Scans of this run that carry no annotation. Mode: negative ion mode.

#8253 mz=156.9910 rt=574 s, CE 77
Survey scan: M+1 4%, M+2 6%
- 45.653:5
- 50.982:4
- 59.014:100
- 65.121:4
- 70.685:5
- 82.807:5

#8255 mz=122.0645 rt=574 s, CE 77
- 61.989:16
- 76.032:100
- 122.064:22

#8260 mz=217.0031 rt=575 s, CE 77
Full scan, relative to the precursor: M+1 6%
- 59.014:100
- 174.993:27
- 217.003:6

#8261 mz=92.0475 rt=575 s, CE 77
- 46.936:4
- 48.966:5
- 59.965:5
- 65.015:7
- 66.041:4
- 92.048:100

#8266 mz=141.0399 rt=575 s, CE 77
- 59.014:100

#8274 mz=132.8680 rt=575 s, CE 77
- 47.892:5
- 56.006:5
- 62.073:6
- 62.637:5
- 69.136:5
- 74.560:5
- 132.868:100

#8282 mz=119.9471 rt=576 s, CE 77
- 47.084:7
- 61.728:6
- 61.988:100

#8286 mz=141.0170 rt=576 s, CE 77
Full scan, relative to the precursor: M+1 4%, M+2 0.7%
- 59.014:100

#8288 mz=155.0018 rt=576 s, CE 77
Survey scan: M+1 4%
- 154.948:100

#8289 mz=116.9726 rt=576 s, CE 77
- 59.014:100
- 73.029:79
- 114.908:64

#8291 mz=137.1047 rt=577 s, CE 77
- 46.797:9
- 55.893:7
- 62.467:8
- 67.716:7
- 131.647:8
- 137.105:100

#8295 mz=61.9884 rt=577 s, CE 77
- 45.993:8
- 61.988:100

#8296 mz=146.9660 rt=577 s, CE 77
- 45.993:4
- 61.988:100

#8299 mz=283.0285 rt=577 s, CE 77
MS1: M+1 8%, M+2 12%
- 59.014:100
- 156.966:16
- 201.026:55

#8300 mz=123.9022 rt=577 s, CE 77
- 51.854:7
- 72.250:7
- 72.916:7
- 113.938:8
- 123.902:100

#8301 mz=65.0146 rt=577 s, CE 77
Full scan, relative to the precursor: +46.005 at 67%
- 54.418:6
- 65.015:100

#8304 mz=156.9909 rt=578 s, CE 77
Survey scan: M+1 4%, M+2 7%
- 59.014:100

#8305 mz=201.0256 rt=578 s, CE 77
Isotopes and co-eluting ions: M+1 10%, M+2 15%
- 59.014:100
- 157.036:5

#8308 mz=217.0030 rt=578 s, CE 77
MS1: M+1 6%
- 59.014:100
- 174.993:24
- 217.004:6

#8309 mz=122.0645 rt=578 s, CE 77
- 43.983:5
- 61.988:30
- 76.031:100
- 93.097:6
- 122.065:29

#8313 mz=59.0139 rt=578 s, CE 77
- 41.538:18
- 59.014:100

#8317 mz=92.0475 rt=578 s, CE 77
- 54.084:5
- 65.015:11
- 92.048:100

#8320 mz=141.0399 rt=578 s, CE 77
- 59.014:100

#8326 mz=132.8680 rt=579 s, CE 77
- 57.782:5
- 66.290:7
- 66.502:5
- 96.074:6
- 129.212:5
- 132.868:100

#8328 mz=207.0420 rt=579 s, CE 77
- 61.988:100
- 103.380:8
- 122.065:10
- 147.766:8

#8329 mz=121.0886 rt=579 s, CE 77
- 51.905:12
- 52.784:14
- 58.441:15
- 64.257:16
- 74.820:13
- 103.257:12
- 121.089:100

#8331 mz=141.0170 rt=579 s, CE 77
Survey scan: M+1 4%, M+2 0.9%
- 59.014:100

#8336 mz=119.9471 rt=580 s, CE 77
- 61.988:100
- 77.275:5
- 79.621:5

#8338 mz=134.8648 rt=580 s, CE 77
- 64.016:4
- 79.435:4
- 134.865:100

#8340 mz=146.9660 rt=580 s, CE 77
- 61.988:100

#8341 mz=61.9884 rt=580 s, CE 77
- 45.993:8
- 61.988:100

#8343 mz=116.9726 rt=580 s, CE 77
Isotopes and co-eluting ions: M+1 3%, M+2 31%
- 59.014:52
- 75.375:49
- 99.926:100

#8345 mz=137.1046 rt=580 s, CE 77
- 41.131:8
- 41.350:8
- 41.689:8
- 57.094:8
- 71.527:9
- 94.981:16
- 137.105:100

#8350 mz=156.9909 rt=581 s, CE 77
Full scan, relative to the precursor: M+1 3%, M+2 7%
- 59.014:100
- 116.103:4

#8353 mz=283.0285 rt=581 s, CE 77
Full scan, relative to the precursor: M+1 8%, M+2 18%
- 50.901:26
- 59.014:100
- 201.025:53

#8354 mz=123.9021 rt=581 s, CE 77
- 44.475:9
- 49.384:8
- 79.106:10
- 81.399:7
- 103.800:7
- 123.902:100

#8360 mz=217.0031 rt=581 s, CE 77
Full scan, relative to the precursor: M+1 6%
- 59.014:100
- 174.992:26
- 217.003:14

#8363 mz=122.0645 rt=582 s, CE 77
- 52.958:6
- 61.988:44
- 76.032:100
- 122.065:22

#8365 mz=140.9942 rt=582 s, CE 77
- 59.014:100

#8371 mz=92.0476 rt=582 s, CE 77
- 40.722:6
- 54.163:8
- 65.015:12
- 74.623:7
- 92.048:100

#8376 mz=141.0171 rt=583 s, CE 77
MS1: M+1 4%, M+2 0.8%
- 59.014:100

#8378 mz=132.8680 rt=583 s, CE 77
- 41.321:4
- 51.610:4
- 70.525:4
- 96.689:5
- 132.868:100

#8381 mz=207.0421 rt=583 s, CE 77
- 61.988:100
- 76.032:9
- 91.123:8
- 122.064:9
- 125.044:9

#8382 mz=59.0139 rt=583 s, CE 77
- 59.014:100

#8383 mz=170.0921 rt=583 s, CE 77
- 43.370:78
- 48.439:78
- 49.020:86
- 82.660:91
- 86.205:87
- 153.065:100
- 167.761:81

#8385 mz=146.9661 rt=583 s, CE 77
- 61.988:100

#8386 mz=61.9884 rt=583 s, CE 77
- 45.994:8
- 61.988:100

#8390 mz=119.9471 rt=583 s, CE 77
- 48.109:5
- 61.988:100
- 63.252:5

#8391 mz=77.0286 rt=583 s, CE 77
- 43.805:7
- 49.506:6
- 50.276:6
- 63.166:6
- 72.179:6
- 77.029:100

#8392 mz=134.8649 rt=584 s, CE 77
- 40.015:4
- 43.941:4
- 48.049:4
- 53.036:4
- 57.060:4
- 134.866:100

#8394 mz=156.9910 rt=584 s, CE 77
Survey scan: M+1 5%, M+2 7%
- 59.014:100
- 65.013:4

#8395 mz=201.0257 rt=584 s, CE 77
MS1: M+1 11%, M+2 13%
- 59.014:100
- 157.036:5
- 201.025:5

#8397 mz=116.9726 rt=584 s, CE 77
- 51.971:39
- 73.030:55
- 99.926:100
- 111.006:34

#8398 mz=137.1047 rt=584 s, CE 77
- 52.529:10
- 137.105:100

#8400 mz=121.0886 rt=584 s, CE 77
- 51.693:12
- 62.777:12
- 121.089:100

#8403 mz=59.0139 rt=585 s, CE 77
- 59.014:100

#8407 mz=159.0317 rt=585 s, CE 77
- 58.045:8
- 59.014:23
- 61.989:12
- 77.029:100
- 99.926:18
- 104.932:7
- 114.950:12
- 116.929:39

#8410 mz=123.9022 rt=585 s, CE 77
- 46.522:9
- 56.844:9
- 58.436:9
- 60.330:8
- 79.285:9
- 91.084:9
- 106.690:9
- 123.902:100

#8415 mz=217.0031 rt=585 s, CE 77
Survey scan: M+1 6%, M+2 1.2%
- 59.014:100
- 174.993:26
- 217.003:8

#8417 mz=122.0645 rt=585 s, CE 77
- 44.929:5
- 61.988:30
- 76.032:100
- 100.876:6
- 122.065:19

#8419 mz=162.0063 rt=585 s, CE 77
- 40.182:8
- 54.163:7
- 54.726:8
- 61.988:100
- 66.090:8
- 89.661:8
- 155.196:7

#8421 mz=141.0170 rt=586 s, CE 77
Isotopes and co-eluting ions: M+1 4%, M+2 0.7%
- 59.014:100

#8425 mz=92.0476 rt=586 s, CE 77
- 57.041:7
- 65.015:10
- 76.912:7
- 92.048:100

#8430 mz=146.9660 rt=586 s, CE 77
- 61.988:100

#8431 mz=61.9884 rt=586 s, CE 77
- 45.994:8
- 61.988:100

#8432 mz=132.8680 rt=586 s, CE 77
- 56.484:4
- 73.133:4
- 107.649:4
- 115.178:4
- 132.868:100

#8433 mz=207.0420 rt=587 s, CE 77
- 51.371:6
- 51.877:6
- 61.988:100
- 65.837:6
- 66.368:6
- 76.032:7
- 114.465:7
- 122.065:12
- 137.513:6

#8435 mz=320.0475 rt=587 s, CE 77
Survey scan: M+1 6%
- 51.187:48
- 52.795:49
- 61.989:100
- 69.999:56
- 80.814:59
- 81.123:54
- 90.165:49
- 108.222:54
- 268.421:82
- 308.986:56

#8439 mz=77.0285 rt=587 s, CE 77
- 77.029:100

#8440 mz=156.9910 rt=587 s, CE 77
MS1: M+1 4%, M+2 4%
- 47.923:5
- 57.977:4
- 59.014:100

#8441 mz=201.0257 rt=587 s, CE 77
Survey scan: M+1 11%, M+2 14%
- 59.014:100
- 157.036:5
- 201.026:7

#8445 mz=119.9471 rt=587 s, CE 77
- 43.257:5
- 45.126:5
- 49.624:5
- 61.988:100
- 71.559:6
- 83.963:4
- 89.836:4
- 101.041:5

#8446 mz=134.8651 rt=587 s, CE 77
- 75.008:4
- 96.862:4
- 100.079:4
- 134.866:100

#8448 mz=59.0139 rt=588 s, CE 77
- 51.883:22
- 59.014:100

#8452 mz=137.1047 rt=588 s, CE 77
- 43.209:8
- 54.633:9
- 75.892:10
- 76.205:8
- 77.121:8
- 118.512:7
- 137.105:100

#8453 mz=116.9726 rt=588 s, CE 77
- 55.857:43
- 63.456:44
- 70.978:41
- 99.926:100

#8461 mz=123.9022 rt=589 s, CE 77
- 40.991:7
- 42.202:8
- 49.522:7
- 62.420:7
- 94.030:8
- 111.187:8
- 123.902:100

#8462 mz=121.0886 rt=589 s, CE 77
- 43.856:17
- 49.465:15
- 57.183:15
- 90.912:17
- 121.089:100

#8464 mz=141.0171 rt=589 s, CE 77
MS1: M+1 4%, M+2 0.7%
- 59.014:100

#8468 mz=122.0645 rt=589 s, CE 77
- 41.932:6
- 61.988:32
- 76.032:100
- 94.030:8
- 95.124:7
- 103.925:7
- 122.065:24

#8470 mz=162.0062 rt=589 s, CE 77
- 40.570:14
- 48.423:13
- 56.018:13
- 61.123:13
- 61.988:100
- 65.016:14
- 71.318:15

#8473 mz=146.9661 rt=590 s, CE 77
- 61.988:100

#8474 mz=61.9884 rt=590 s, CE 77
- 45.994:8
- 61.988:100

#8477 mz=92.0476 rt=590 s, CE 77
- 51.825:7
- 56.885:8
- 60.782:9
- 65.015:12
- 68.622:6
- 75.342:8
- 81.141:7
- 92.048:100

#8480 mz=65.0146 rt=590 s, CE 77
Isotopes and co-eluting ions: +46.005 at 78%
- 43.374:8
- 65.015:100

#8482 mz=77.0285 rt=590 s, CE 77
- 41.303:1
- 51.352:1
- 77.029:100

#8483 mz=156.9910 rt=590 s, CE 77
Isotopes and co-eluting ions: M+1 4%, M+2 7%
- 55.002:4
- 59.014:100
- 91.809:5

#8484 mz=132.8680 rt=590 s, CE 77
- 108.511:4
- 132.868:100

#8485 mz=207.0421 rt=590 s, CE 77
- 46.775:7
- 55.784:7
- 61.988:100
- 72.620:7
- 122.065:8
- 133.561:7
- 142.031:8

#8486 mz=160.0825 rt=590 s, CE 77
- 41.938:16
- 84.051:16
- 98.063:55
- 115.089:25
- 143.056:27
- 160.083:100

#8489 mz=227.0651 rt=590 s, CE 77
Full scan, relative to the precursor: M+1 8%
- 109.042:14
- 127.052:41
- 128.036:17
- 145.062:100

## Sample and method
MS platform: Thermo Orbitrap Exploris 240
Preparation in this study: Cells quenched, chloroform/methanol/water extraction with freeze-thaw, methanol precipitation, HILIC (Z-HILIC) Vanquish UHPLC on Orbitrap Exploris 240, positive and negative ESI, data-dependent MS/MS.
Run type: pooled QC
This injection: material: Bacterial cells
Project: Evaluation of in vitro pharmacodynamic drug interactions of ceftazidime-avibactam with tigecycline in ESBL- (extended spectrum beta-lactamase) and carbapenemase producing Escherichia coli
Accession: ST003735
